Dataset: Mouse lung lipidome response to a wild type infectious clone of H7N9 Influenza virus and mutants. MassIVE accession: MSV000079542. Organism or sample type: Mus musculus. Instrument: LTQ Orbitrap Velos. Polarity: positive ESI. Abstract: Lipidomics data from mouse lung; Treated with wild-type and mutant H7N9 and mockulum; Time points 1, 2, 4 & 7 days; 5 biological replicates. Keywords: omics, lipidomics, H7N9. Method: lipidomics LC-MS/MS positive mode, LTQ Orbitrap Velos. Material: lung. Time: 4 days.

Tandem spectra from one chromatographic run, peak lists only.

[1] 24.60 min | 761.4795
25-100%: [183.968	698.453	716.418]
0-25%: [184.991	207.049	282.068	410.141	548.142	576.560	589.568	642.560	660.239	715.596	743.471]

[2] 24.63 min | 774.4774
25-100%: [589.647	756.578]
0-25%: [183.998	339.353	390.366	508.370	630.921	633.551	644.415	676.547	715.474	716.376	731.675	757.676]

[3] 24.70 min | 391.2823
25-100%: [113.036	148.972	279.094]
0-25%: [166.975	261.008	373.356	374.261]

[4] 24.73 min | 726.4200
25-100%: [184.073	369.181]
0-25%: [141.949	181.025	234.858	300.899	313.223	418.983	447.167	524.021	543.496	595.892	621.310	647.266]

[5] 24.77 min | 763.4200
25-100%: [578.562]
0-25%: [183.973	184.959	577.541	622.572	665.594	700.530	703.497	704.650	718.418	745.530]

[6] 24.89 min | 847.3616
25-100%: [195.095	369.252	653.434	662.674	675.551	797.624	815.552	829.634]
0-25%: [184.101	209.107	728.838	729.621	779.766	828.902]

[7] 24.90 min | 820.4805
25-100%: [184.072]
0-25%: [107.005	185.074	186.954	283.279	313.273	345.996	424.207	465.223	622.116	640.941	679.481	733.470	771.311]

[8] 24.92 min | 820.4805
25-100%: [635.597	679.687	773.570	789.559	802.547	803.723]
0-25%: [313.294	364.334	411.315	733.449	761.542	762.548	770.504	777.538]

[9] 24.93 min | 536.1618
25-100%: [149.044	281.050	299.060	415.034]
0-25%: [104.106	167.054	221.083	223.062	239.094	318.143	326.964	341.016	344.974	359.026]

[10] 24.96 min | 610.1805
25-100%: [221.083	285.008	355.068]
0-25%: [149.044	184.072	239.094	266.997	281.050	299.060	344.975	400.983	415.035	418.993]

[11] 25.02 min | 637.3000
25-100%: [393.084	525.176	581.239]
0-25%: [133.085	147.116	184.072	239.046	337.022	469.115	637.301]

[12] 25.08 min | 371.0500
25-100%: [195.035]
0-25%: [116.967	159.014	268.948	310.995	329.006	353.042	371.053]

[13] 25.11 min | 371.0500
25-100%: [259.099	328.934	353.007	355.052]
0-25%: [128.908	146.956	161.071	194.966	241.079	269.024	294.980	311.080	325.249	354.100]

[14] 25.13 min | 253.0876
25-100%: [194.926	210.935	235.135]
0-25%: [123.093	140.979	151.168	169.008	175.068	177.128	189.234	193.124	197.114	207.144	217.121]

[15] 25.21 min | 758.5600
25-100%: [183.987	280.987	503.086]
0-25%: [282.093	341.079	355.030	415.106	429.060	504.222	573.514	617.594	699.611	740.550	741.562]

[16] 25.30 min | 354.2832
25-100%: [103.045	175.046	337.203]
0-25%: [266.926	309.243	336.293]

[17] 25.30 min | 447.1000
25-100%: [149.022	149.043	343.013	361.023]
0-25%: [145.077	169.992	350.904	400.743	415.852]

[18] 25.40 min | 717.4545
25-100%: [184.072	191.142]
0-25%: [95.117	114.843	121.971	135.079	185.076	248.205	252.199	255.176	448.865	554.021	663.667	665.583]

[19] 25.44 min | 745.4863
25-100%: [184.072	191.142]
0-25%: [135.080	149.095	163.148	461.199]

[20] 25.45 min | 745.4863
25-100%: [191.035	588.280	644.327	700.367]
0-25%: [410.189	508.345	531.456	532.323	555.233	604.632	647.569	685.584	727.366	728.914]

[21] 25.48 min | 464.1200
25-100%: [419.306	445.440	446.451	447.155]
0-25%: [122.963	383.354	401.315	403.385	404.344	406.192	418.420	427.402	428.347	429.204]

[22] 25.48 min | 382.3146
25-100%: [103.075]
0-25%: [95.084	130.012	151.061	205.049	284.821	291.089	292.049	339.132	364.334]

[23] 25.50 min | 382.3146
25-100%: [103.033	174.991	337.270	364.247]
0-25%: [283.184	319.186	322.222	323.257	346.154	347.271	365.310]

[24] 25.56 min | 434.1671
25-100%: [237.079	385.127	416.970]

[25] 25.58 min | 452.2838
25-100%: [407.241	434.299	435.407]
0-25%: [258.325	320.241	322.247	389.367	392.340	394.235	395.294	396.205	416.307	417.435	433.443]

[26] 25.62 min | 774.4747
25-100%: [184.060	589.600	633.538	674.580	756.498]
0-25%: [339.312	390.441	590.335	676.636	714.369	715.390	731.645	738.598	757.451]

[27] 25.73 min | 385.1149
25-100%: [163.060	181.070]
0-25%: [103.075	149.044	237.078	281.050	297.044	299.060	324.324]

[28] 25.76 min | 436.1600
25-100%: [387.126	391.300	418.902]
0-25%: [237.044	238.061	239.049	343.328	386.239	417.250]

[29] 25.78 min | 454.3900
25-100%: [135.022	391.285	409.312]
0-25%: [95.070	394.324	436.450	437.462]

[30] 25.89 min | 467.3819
25-100%: [449.333]
0-25%: [151.063	155.123	295.285	313.353	393.049	407.427	409.342	422.458	431.283	450.370	458.990]

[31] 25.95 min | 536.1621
25-100%: [149.044	281.050	299.060	415.034]
0-25%: [147.065	167.054	221.083	223.062	225.042	239.094	326.964	341.016	344.974	359.027]

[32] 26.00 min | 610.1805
25-100%: [221.083	285.008	355.068]
0-25%: [149.044	184.073	239.094	266.997	281.050	299.060	311.293	344.975	400.982	415.035	418.993]

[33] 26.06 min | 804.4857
25-100%: [605.625	619.547	654.473	773.481	786.616]
0-25%: [364.238	438.375	663.540	686.549	717.488	745.550	754.590	772.548	785.719]

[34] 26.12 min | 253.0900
25-100%: [195.036	210.942	235.104]
0-25%: [97.135	100.073	123.025	125.070	169.036	175.171	193.079	197.111	207.188	217.207	236.261]

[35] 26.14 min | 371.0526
25-100%: [259.159	328.939	353.110	355.048]
0-25%: [128.956	146.981	194.944	241.115	268.805	295.013	311.067	325.256	354.251]

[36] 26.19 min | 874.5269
25-100%: [689.745	787.587	856.578]
0-25%: [184.064	590.227	674.522	702.633	756.628	815.608	820.620	824.681	831.443	838.611	842.682]

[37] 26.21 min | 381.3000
25-100%: [363.304	364.241]
0-25%: [155.143	239.231	267.183	269.215	293.338	321.331	323.214	325.225	336.300	337.292	338.243	345.382]

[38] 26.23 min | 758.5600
25-100%: [184.003	281.049	503.203]
0-25%: [282.048	341.163	355.146	429.113	504.244	573.602	698.553	699.629	740.532	741.605	758.550]

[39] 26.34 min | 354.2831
25-100%: [103.073	175.019	337.199]
0-25%: [267.063	309.191	336.220]

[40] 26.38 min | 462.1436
25-100%: [445.105]
0-25%: [399.237	417.299	443.384	444.491]

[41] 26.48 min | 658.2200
25-100%: [222.996	357.055	371.089	372.093	373.074	447.105	595.083]
0-25%: [206.974	223.985	225.011	355.040	356.055	445.097	446.167]

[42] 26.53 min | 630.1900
25-100%: [223.060	371.095	372.080	373.088	447.164	595.070]
0-25%: [224.048	225.034	355.190	357.127	445.244	446.189	611.559	613.282]

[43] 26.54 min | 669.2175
25-100%: [412.329	484.438	571.663	587.312	592.648	605.712	606.621	609.583	613.345	623.472	651.528]
0-25%: [353.192	413.228	593.592]

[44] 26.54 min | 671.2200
25-100%: [551.580	573.662	611.269	613.399	653.559]
0-25%: [194.975	330.113	415.255	479.829	499.507	506.306	585.564	607.658	652.549]

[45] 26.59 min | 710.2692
25-100%: [525.465	569.486	612.768	623.480	647.611	650.477	652.440	665.439	667.470	674.655	678.403	691.906	692.646	693.833]

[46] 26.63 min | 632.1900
25-100%: [223.072	224.998	357.080	371.186	373.065	374.176	375.129	447.205	597.126	613.811	614.522]
0-25%: [449.195	574.501	595.863]

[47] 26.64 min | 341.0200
25-100%: [267.268	281.320	285.247	323.244	325.054]
0-25%: [109.080	123.058	283.034	295.203	299.213	305.258	322.308	324.299	326.041]

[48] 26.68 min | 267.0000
25-100%: [231.212	249.195]
0-25%: [151.080	153.186	155.152	169.152	203.216	207.159	209.134	211.080	225.081	239.210	248.231	250.230]

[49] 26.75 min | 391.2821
25-100%: [113.063	148.933	261.063	279.075]
0-25%: [99.106	141.123	166.933	232.990	251.003	265.055	289.174	373.281]

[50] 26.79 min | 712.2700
25-100%: [527.472	566.721	571.522	614.606	616.897	625.483	627.185	649.891	652.313	653.639	654.408	684.508	693.509	694.543]

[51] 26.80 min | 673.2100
25-100%: [399.218	532.555	637.968	638.586	654.688	655.525	656.590]
0-25%: [391.740	400.260	484.477	531.783	574.602	579.283	613.389]

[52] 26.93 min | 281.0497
25-100%: [281.050]
0-25%: [179.092	221.140	225.042	254.962	265.019	266.998]

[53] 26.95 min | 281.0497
25-100%: [263.200]
0-25%: [123.165	153.123	179.168	193.203	207.151	217.165	221.167	223.040	235.261	239.166	245.260	253.236	264.132]

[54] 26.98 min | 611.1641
25-100%: [221.083	285.008	355.068	356.069]
0-25%: [149.044	222.083	239.093	281.050	282.050	286.008	299.060	300.061	401.982	416.034]

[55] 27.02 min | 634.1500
25-100%: [392.397	493.522	574.524	615.678	616.553	617.496]

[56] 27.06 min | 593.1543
25-100%: [194.947	355.208	537.380	574.523	575.448	576.325	584.855]
0-25%: [399.305	495.536	533.390	535.506	547.418	548.536	577.163]

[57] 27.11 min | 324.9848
25-100%: [307.198]
0-25%: [123.038	137.112	185.171	251.202	265.159	267.193	269.181	279.225	280.193	283.147	289.231	306.223	308.201]

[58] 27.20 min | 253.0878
25-100%: [195.008	211.012	235.126]
0-25%: [110.983	151.061	168.997	175.106	177.017	179.060	192.912	197.130	207.181	217.060	235.978]

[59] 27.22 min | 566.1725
25-100%: [297.038	298.955	503.368	521.261	548.397	549.434]
0-25%: [223.039	281.078	371.079	372.136	461.054	468.424	520.595	547.387]

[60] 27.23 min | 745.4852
25-100%: [184.072]
0-25%: [155.958	185.076	191.245	219.173	237.947	295.906	391.277	461.202	465.232	485.386	522.621]

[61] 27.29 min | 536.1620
25-100%: [149.044	281.050	299.061	344.975	415.035]
0-25%: [147.065	167.055	221.083	223.063	225.042	239.094	326.965	341.017	359.027]

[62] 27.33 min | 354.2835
25-100%: [103.047	175.069	337.249]
0-25%: [267.104	336.338]

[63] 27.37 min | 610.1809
25-100%: [221.083	285.008	355.068]
0-25%: [149.044	167.054	239.093	266.997	281.050	299.060	344.975	400.982	415.034	418.992]

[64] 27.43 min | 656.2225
25-100%: [355.036	371.098	445.103]
0-25%: [206.986	222.982	297.028	389.154	429.124	593.120	638.497]

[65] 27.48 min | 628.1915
25-100%: [341.262]
0-25%: [223.031	269.237	342.302	371.114	445.177	547.495	565.497	583.481	592.563	593.344	609.506	610.492	611.513]

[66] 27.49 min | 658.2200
25-100%: [267.099	357.036	371.053	372.062	373.053	392.270	447.077	595.124	640.464]
0-25%: [222.956	225.016	355.055	446.180	517.457]

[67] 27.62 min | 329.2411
25-100%: [250.946	252.945	311.150]
0-25%: [137.036	174.968	176.950	183.078	255.122	268.301	269.193	271.255	284.203	293.133	312.303]

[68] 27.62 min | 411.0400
25-100%: [217.017	329.241]
0-25%: [104.992	175.015	231.077	327.077	355.201]

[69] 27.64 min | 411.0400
25-100%: [217.007	355.186]
0-25%: [329.290	355.835	393.249]

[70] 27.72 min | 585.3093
25-100%: [195.055	522.322	527.356	540.534	567.490]
0-25%: [341.322	487.456	497.420	504.612	509.449	525.327	539.542	566.759	568.519]

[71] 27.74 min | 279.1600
25-100%: [149.033	166.978	205.021	261.180]
0-25%: [151.140	221.239	223.226	237.182	243.256	251.214	262.291]

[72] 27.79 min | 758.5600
25-100%: [183.997]
0-25%: [281.019	429.166	503.148	504.062	573.462	699.557	713.334	740.551	741.427]

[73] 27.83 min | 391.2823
25-100%: [113.094	148.968	279.108]
0-25%: [167.000	261.115]

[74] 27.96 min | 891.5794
25-100%: [184.072	219.173]
0-25%: [120.966	185.076	385.272	386.274	387.278	407.254	408.258	409.260	505.234	506.234	507.230	804.553]

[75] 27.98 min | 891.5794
25-100%: [505.246	506.250	507.279	653.448	706.647	873.664]
0-25%: [219.076	524.386	525.406	552.378	623.585	652.474	667.537	861.762]

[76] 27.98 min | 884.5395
25-100%: [184.072	797.502]
0-25%: [142.947	465.236	513.232]

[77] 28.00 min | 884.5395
25-100%: [797.577]
0-25%: [699.734	825.708	866.604]

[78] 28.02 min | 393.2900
25-100%: [113.104	148.954	149.960	150.966	280.140	281.131]
0-25%: [114.069	154.933	166.977	167.996	262.141	263.101	279.152	375.281]

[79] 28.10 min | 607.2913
25-100%: [413.272]
0-25%: [216.938	323.224	589.506]

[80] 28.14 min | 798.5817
25-100%: [613.544	657.526	780.517]
0-25%: [183.999	327.247	417.332	435.303	639.602	739.515	740.667	755.608	762.545	763.670	781.494]

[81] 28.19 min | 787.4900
25-100%: [184.014	602.603	769.702]
0-25%: [184.938	219.185	524.438	601.962	615.555	646.640	689.654	727.600	728.530	768.989	770.734]

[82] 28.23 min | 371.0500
25-100%: [195.035]
0-25%: [116.968	268.949	310.996	329.006	353.042	371.053]

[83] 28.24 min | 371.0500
25-100%: [128.997	194.952	241.111	259.123	329.000	352.986	355.049]
0-25%: [111.019	147.007	294.990	311.140	313.086	325.215	326.194]

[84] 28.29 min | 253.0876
25-100%: [195.006	211.015	235.163]
0-25%: [123.131	141.028	169.045	177.085	179.044	193.080	197.059	207.206	210.091	217.171	225.226]

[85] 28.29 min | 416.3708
25-100%: [100.112	132.101	311.292	345.975]
0-25%: [97.065	101.060	111.043	129.053	188.163	269.246	308.905	327.966	338.837	344.976]

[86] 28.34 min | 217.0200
25-100%: [155.069	217.017]
0-25%: [98.975	111.043	114.090	133.101	157.095	158.012	161.094	173.080	174.970	175.110	175.985	199.095]

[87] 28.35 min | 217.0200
25-100%: [155.132	157.115	173.083	199.071]
0-25%: [129.090	133.079	135.078	143.123	158.117	171.169	175.972	183.215	185.214	189.170]

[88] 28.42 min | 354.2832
25-100%: [103.066	175.058	337.227]
0-25%: [267.040	309.300	336.371]

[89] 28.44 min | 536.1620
25-100%: [149.044	281.049	299.060	415.034]
0-25%: [147.065	167.054	221.083	223.062	225.041	239.093	326.964	341.016	344.974	359.026]

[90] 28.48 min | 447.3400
25-100%: [141.097	289.128	307.106	429.381	431.126]
0-25%: [99.124	149.022	335.225	343.148	387.261	389.445	402.342	411.497	430.225]

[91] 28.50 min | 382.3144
25-100%: [103.019	175.056	337.224	364.211]
0-25%: [220.126	309.283	311.378	322.254	323.253	324.207	336.282	338.387	346.141	365.146]
